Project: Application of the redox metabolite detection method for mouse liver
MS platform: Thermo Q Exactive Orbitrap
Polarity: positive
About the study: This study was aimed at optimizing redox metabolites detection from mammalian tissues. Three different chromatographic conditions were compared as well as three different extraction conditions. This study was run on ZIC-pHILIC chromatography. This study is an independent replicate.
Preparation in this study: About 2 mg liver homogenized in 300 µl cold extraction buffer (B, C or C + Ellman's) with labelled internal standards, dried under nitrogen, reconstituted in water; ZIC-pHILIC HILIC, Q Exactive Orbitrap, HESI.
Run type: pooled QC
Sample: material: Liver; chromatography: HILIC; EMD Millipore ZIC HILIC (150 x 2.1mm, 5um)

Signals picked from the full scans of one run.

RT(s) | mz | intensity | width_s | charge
670 | 244.190 | 2.8e4 | 88 | -
670 | 229.235 | 2.8e4 | 53 | -
670 | 332.999 | 2.5e4 | 20 | -
670 | 449.366 | 2.2e4 | 20 | -
670 | 72.081 | 2.1e4 | 35 | -
670 | 169.086 | 1.6e4 | 9 | -
673 | 102.055 | 2.7e4 | 15 | -
673 | 573.491 | 2.0e4 | 15 | -
673 | 220.133 | 2.0e4 | 15 | -
673 | 116.002 | 1.8e4 | 22 | -
675 | 207.005 | 4.3e4 | 15 | -
675 | 278.063 | 4.1e4 | 13 | -
675 | 140.959 | 3.4e4 | 53 | -
675 | 685.202 | 2.5e4 | 22 | -
675 | 251.070 | 2.4e4 | 20 | -
675 | 237.169 | 2.2e4 | 9 | -
677 | 340.010 | 3.6e4 | 11 | -
677 | 236.113 | 3.3e4 | 13 | -
677 | 372.545 | 2.7e4 | 11 | -
677 | 197.154 | 2.2e4 | 24 | -
677 | 220.178 | 2.1e4 | 15 | -
677 | 122.060 | 2.0e4 | 15 | -
677 | 582.060 | 1.8e4 | 15 | -
679 | 427.095 | 5.2e4 | 15 | -
679 | 173.154 | 3.1e4 | 31 | -
679 | 109.101 | 2.3e4 | 11 | -
679 | 115.075 | 2.3e4 | 11 | -
679 | 261.946 | 2.2e4 | 11 | -
679 | 746.093 | 1.8e4 | 14 | -
679 | 159.138 | 1.7e4 | 9 | -
679 | 157.086 | 1.6e4 | 15 | -
681 | 449.077 | 2.6e4 | 9 | -
681 | 157.122 | 2.4e4 | 31 | -
681 | 198.906 | 2.1e4 | 11 | -
681 | 124.059 | 1.9e4 | 13 | -
681 | 284.294 | 1.8e4 | 13 | -
681 | 191.128 | 1.7e4 | 24 | -
684 | 98.984 | 4.5e4 | 15 | -
684 | 260.912 | 2.4e4 | 26 | -
684 | 445.119 | 2.3e4 | 24 | -
684 | 74.098 | 2.1e4 | 11 | -
684 | 153.127 | 2.0e4 | 9 | -
684 | 122.096 | 1.5e4 | 13 | -
686 | 239.932 | 4.9e4 | 18 | -
686 | 280.162 | 2.5e4 | 18 | -
686 | 198.112 | 2.3e4 | 33 | -
686 | 118.069 | 2.2e4 | 55 | -
686 | 159.065 | 1.9e4 | 15 | -
686 | 600.519 | 1.9e4 | 9 | -
686 | 116.002 | 1.7e4 | 9 | -
686 | 308.279 | 1.4e4 | 11 | -
688 | 274.910 | 4.5e4 | 50 | -
688 | 226.936 | 3.8e4 | 57 | -
688 | 304.936 | 3.2e4 | 39 | 3
688 | 218.895 | 3.0e4 | 90 | -
688 | 759.220 | 2.1e4 | 42 | -
688 | 266.914 | 1.7e4 | 18 | -
688 | 222.112 | 1.4e4 | 9 | -
690 | 125.038 | 3.0e4 | 33 | -
690 | 74.060 | 3.0e4 | 15 | -
690 | 74.099 | 2.7e4 | 9 | -
690 | 135.080 | 2.7e4 | 42 | -
690 | 612.181 | 2.5e4 | 57 | -
690 | 166.097 | 2.1e4 | 15 | -
690 | 181.122 | 1.9e4 | 15 | -
690 | 588.446 | 1.7e4 | 9 | -
692 | 268.893 | 6.6e4 | 53 | -
692 | 493.349 | 3.9e4 | 127 | -
692 | 244.933 | 3.6e4 | 37 | -
692 | 308.885 | 3.4e4 | 53 | -
692 | 132.102 | 2.9e4 | 37 | -
692 | 173.154 | 2.8e4 | 18 | -
692 | 143.082 | 2.7e4 | 18 | -
692 | 322.295 | 2.7e4 | 24 | -
692 | 570.457 | 2.5e4 | 13 | -
692 | 380.336 | 2.4e4 | 15 | -
692 | 211.169 | 2.3e4 | 28 | -
692 | 468.389 | 2.3e4 | 18 | -
692 | 358.980 | 2.3e4 | 9 | -
692 | 322.910 | 2.3e4 | 46 | -
692 | 557.246 | 2.2e4 | 13 | -
692 | 226.904 | 2.1e4 | 9 | -
692 | 230.140 | 2.1e4 | 13 | -
692 | 708.487 | 1.8e4 | 9 | -
692 | 178.903 | 1.8e4 | 11 | -
692 | 155.982 | 1.8e4 | 11 | -
692 | 223.096 | 1.7e4 | 13 | -
692 | 120.044 | 1.7e4 | 18 | -
692 | 116.016 | 1.7e4 | 13 | -
692 | 112.112 | 1.7e4 | 13 | -
694 | 316.188 | 3.7e4 | 61 | -
694 | 157.029 | 3.0e4 | 85 | -
694 | 332.005 | 2.5e4 | 50 | -
694 | 169.086 | 2.2e4 | 9 | -
694 | 185.154 | 2.1e4 | 9 | -
694 | 372.066 | 2.1e4 | 46 | -
694 | 122.060 | 1.9e4 | 20 | -
694 | 141.066 | 1.9e4 | 11 | -
694 | 344.892 | 1.9e4 | 11 | -
694 | 158.118 | 1.6e4 | 9 | -
